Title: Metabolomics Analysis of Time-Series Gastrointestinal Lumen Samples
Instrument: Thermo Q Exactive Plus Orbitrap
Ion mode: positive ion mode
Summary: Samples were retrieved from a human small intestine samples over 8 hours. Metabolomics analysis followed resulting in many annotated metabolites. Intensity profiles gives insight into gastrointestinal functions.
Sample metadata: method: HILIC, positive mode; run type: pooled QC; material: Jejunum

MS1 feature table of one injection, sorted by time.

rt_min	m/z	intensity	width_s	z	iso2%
0.06	214.0322	5.9e5	3	-	-
0.06	88.1122	8.4e5	4	-	-
0.06	60.0447	8.1e5	3	-	-
0.09	214.1495	5.9e5	2	-	-
0.10	214.1457	6.5e5	8	-	-
0.10	214.0363	3.2e5	2	-	-
0.11	60.0447	8.1e5	2	-	-
0.12	77.0386	1.9e6	3	1	-
0.12	198.1809	2.7e5	1	-	-
0.12	214.1495	5.8e5	2	-	-
0.13	101.0792	5.9e5	1	-	-
0.15	88.1122	8.2e5	3	-	-
0.16	77.0386	1.8e6	2	-	-
0.16	214.0300	4.5e5	2	-	-
0.18	101.0792	5.9e5	1	-	-
0.18	88.1122	8.8e5	2	-	-
0.19	214.0359	3.6e5	2	-	-
0.19	102.1280	1.2e6	2	-	-
0.19	198.1812	2.4e5	3	-	-
0.20	61.0399	6.0e5	5	-	-
0.22	60.0447	9.0e5	5	-	-
0.23	144.9824	1.1e6	4	-	-
0.23	101.0792	6.3e5	11	-	-
0.23	214.1484	5.8e5	2	1	-
0.24	61.0399	5.9e5	2	-	-
0.24	114.0915	4.3e5	7	-	-
0.27	214.0298	4.6e5	2	-	-
0.28	88.1122	8.8e5	3	-	-
0.31	88.1122	8.8e5	1	-	-
0.31	124.0871	2.6e5	5	-	-
0.31	214.0358	3.6e5	1	-	-
0.32	214.1512	2.3e5	1	-	-
0.33	214.1480	6.0e5	5	-	-
0.33	77.0387	1.7e6	3	1	-
0.33	198.1771	2.4e5	4	-	-
0.36	61.0399	6.6e5	10	-	-
0.36	84.0639	3.0e5	29	-	-
0.37	198.1814	2.2e5	1	-	-
0.37	92.0371	3.5e5	3	-	-
0.37	144.9824	1.0e6	9	-	-
0.39	101.0792	5.8e5	3	-	-
0.39	123.1000	9.8e5	19	-	-
0.39	88.1122	9.6e5	7	-	-
0.41	95.0493	3.2e5	3	-	-
0.41	77.0388	1.3e6	3	-	-
0.41	102.1281	1.3e6	2	-	-
0.42	214.0358	3.9e5	4	-	-
0.43	77.0386	1.8e6	1	-	-
0.44	101.0796	4.9e5	2	-	-
0.45	135.1018	7.4e5	5	1	-
0.45	214.0313	5.9e5	7	-	-
0.45	60.0447	9.0e5	1	-	-
0.47	135.1018	7.1e5	4	-	-
0.47	198.1771	2.5e5	7	-	-
0.48	88.1122	8.7e5	3	-	-
0.48	60.0447	7.7e5	2	-	-
0.48	214.1468	6.4e5	13	-	-
0.48	214.1090	2.5e5	13	-	-
0.49	101.0792	6.4e5	4	-	-
0.49	61.0399	5.4e5	2	-	-
0.50	214.0355	5.5e5	3	1	-
0.50	214.1502	4.9e5	2	-	-
0.50	101.0797	4.7e5	2	-	-
0.52	74.0965	2.5e6	2	-	-
0.52	77.0387	1.7e6	1	-	-
0.52	61.0399	5.9e5	2	-	-
0.52	123.1003	7.5e5	1	-	-
0.52	60.0447	9.4e5	3	-	-
0.52	88.1122	9.2e5	3	-	-
0.52	214.1439	3.6e5	3	-	-
0.53	74.0965	2.5e6	2	-	-
0.55	101.0794	5.9e5	2	-	-
0.55	92.0370	2.7e5	2	-	-
0.55	214.0299	4.6e5	1	-	-
0.56	74.0965	2.5e6	3	-	-
0.56	88.1122	8.4e5	2	-	-
0.58	77.0387	1.7e6	3	-	-
0.58	101.0796	5.7e5	1	-	-
0.60	74.0965	2.4e6	3	-	-
0.60	123.1000	8.3e5	1	-	-
0.60	92.0370	2.4e5	1	-	-
0.60	102.1279	1.4e6	14	-	-
0.60	88.1122	8.9e5	7	-	-
0.60	214.1500	5.2e5	1	-	-
0.62	214.1466	6.5e5	2	-	-
0.63	214.0305	4.3e5	3	-	-
0.64	77.0387	1.6e6	2	-	-
0.64	214.1499	5.2e5	2	-	-
0.65	92.0371	2.7e5	3	-	-
0.65	214.0336	6.6e5	8	1	-
0.65	61.0399	5.3e5	3	-	-
0.66	101.0792	6.7e5	2	-	-
0.66	214.1441	3.9e5	3	-	-
0.68	144.9825	1.0e6	45	-	-
0.68	123.1000	9.2e5	5	-	-
0.69	88.1122	9.0e5	3	-	-
0.69	123.1004	7.6e5	1	-	-
0.69	74.0965	2.3e6	1	-	-
0.69	214.0294	3.9e5	2	-	-
0.70	61.0399	5.6e5	5	-	-
0.70	119.0687	3.3e5	50	-	-
0.71	142.0040	2.3e5	3	-	-
0.71	60.0447	8.5e5	2	-	-
0.72	123.1004	7.6e5	1	-	-
0.72	74.0966	2.4e6	2	-	-
0.72	214.1451	5.0e5	2	-	-
0.73	88.1123	9.2e5	4	-	-
0.74	74.0966	2.2e6	1	-	-
0.76	60.0447	8.6e5	2	-	-
0.76	101.0792	6.3e5	2	-	-
0.77	214.1492	5.3e5	2	-	-
0.77	135.1018	1.1e6	25	-	-
0.78	77.0387	1.8e6	5	1	-
0.78	101.0793	6.4e5	3	-	-
0.78	214.1455	5.3e5	1	-	-
0.78	214.0309	5.3e5	1	-	-
0.78	124.0872	3.7e5	29	-	-
0.78	214.1092	2.7e5	12	-	-
0.81	102.1280	1.4e6	2	-	-
0.81	214.0338	6.0e5	2	1	-
0.81	92.0371	2.6e5	3	-	-
0.82	60.0447	8.7e5	4	-	-
0.83	146.9807	4.7e5	30	-	-
0.84	60.0447	8.4e5	2	-	-
0.84	74.0966	2.5e6	4	-	-
0.85	88.1123	8.7e5	6	-	-
0.85	61.0400	5.7e5	17	-	-
0.85	214.0710	2.8e5	13	-	-
0.87	88.1122	8.7e5	3	-	-
0.87	491.2930	1.0e6	2	1	7
0.87	536.3511	4.1e5	2	1	-
0.89	116.1436	2.3e5	110	-	-
0.90	60.0447	9.2e5	3	-	-
0.90	214.1481	6.4e5	14	1	-
0.90	74.0966	2.3e6	6	-	-
0.90	101.0793	7.0e5	18	-	-
0.91	123.1000	8.6e5	11	-	-
0.92	77.0387	1.8e6	3	-	-
0.92	88.1122	8.6e5	16	-	-
0.94	758.2232	1.4e6	2	1	60
0.94	832.2421	6.3e5	3	1	71
0.94	647.4603	1.3e6	2	1	-
0.94	73.7154	2.8e5	2	-	-
0.94	685.4368	2.8e5	2	1	-
0.94	78.7217	2.4e5	2	-	-
0.95	214.0300	4.6e5	3	-	-
0.95	694.4967	2.4e5	2	-	-
0.96	118.0655	2.2e6	3	-	-
0.96	214.0744	5.1e5	35	-	-
0.96	425.0183	2.3e5	1	-	-
0.97	419.3166	7.7e5	2	1	-
0.97	391.2850	7.3e5	2	1	-
0.97	518.3698	6.7e5	2	1	-
0.97	371.3164	5.7e5	2	-	-
0.97	546.4011	4.9e5	2	1	-
0.97	464.3744	4.0e5	2	-	-
0.97	356.2803	4.0e5	2	-	-
0.97	436.3431	3.5e5	2	-	-
0.97	416.3742	3.2e5	2	-	-
0.97	628.1955	2.4e5	2	1	-
0.97	447.3481	2.3e5	3	1	-
0.97	152.0710	2.3e5	3	-	-
0.97	554.1772	3.5e5	2	1	-
0.97	371.1022	2.9e5	3	1	-
0.97	403.2336	2.5e5	2	-	-
0.98	432.3694	6.7e5	2	1	-
0.99	279.1597	9.9e5	2	1	-
0.99	149.0237	6.4e5	3	-	-
0.99	324.2177	4.6e5	2	-	-
0.99	269.2481	3.5e5	2	-	-
0.99	358.2960	2.3e5	2	1	-
0.99	313.1441	2.2e5	2	-	-
1.00	74.0966	2.2e6	7	-	-
1.00	219.1958	7.1e5	2	-	-
1.00	236.2225	6.1e5	2	-	-
1.00	302.2333	5.8e5	2	-	-
1.00	330.2647	4.9e5	2	1	-
1.00	273.1704	4.8e5	2	-	-
1.00	278.0701	3.6e5	2	-	-
1.00	318.2282	2.6e5	2	-	-
1.00	314.2696	2.2e5	2	-	-
1.00	267.1726	1.0e6	2	1	-
1.00	284.2955	7.5e5	2	1	-
1.00	290.1968	5.1e5	3	-	-
1.00	227.2010	4.6e5	2	-	-
1.00	291.2324	3.3e5	3	-	-
1.00	98.9844	3.3e5	2	-	-
1.00	115.0756	2.6e5	3	-	-
1.01	304.1762	1.6e6	2	1	-
1.01	292.1761	1.0e6	2	-	-
1.01	113.0599	8.1e5	2	-	-
1.01	286.2384	4.1e5	2	-	-
1.01	149.0601	3.0e5	2	-	-
1.01	276.1448	2.8e5	2	-	-
1.01	348.2024	2.6e5	1	-	-
1.01	215.1278	2.5e5	2	-	-
1.01	320.2075	2.3e5	2	-	-
1.01	332.2076	2.2e5	2	-	-
1.01	360.1813	2.2e5	2	-	-
1.02	205.0864	7.3e5	2	1	-
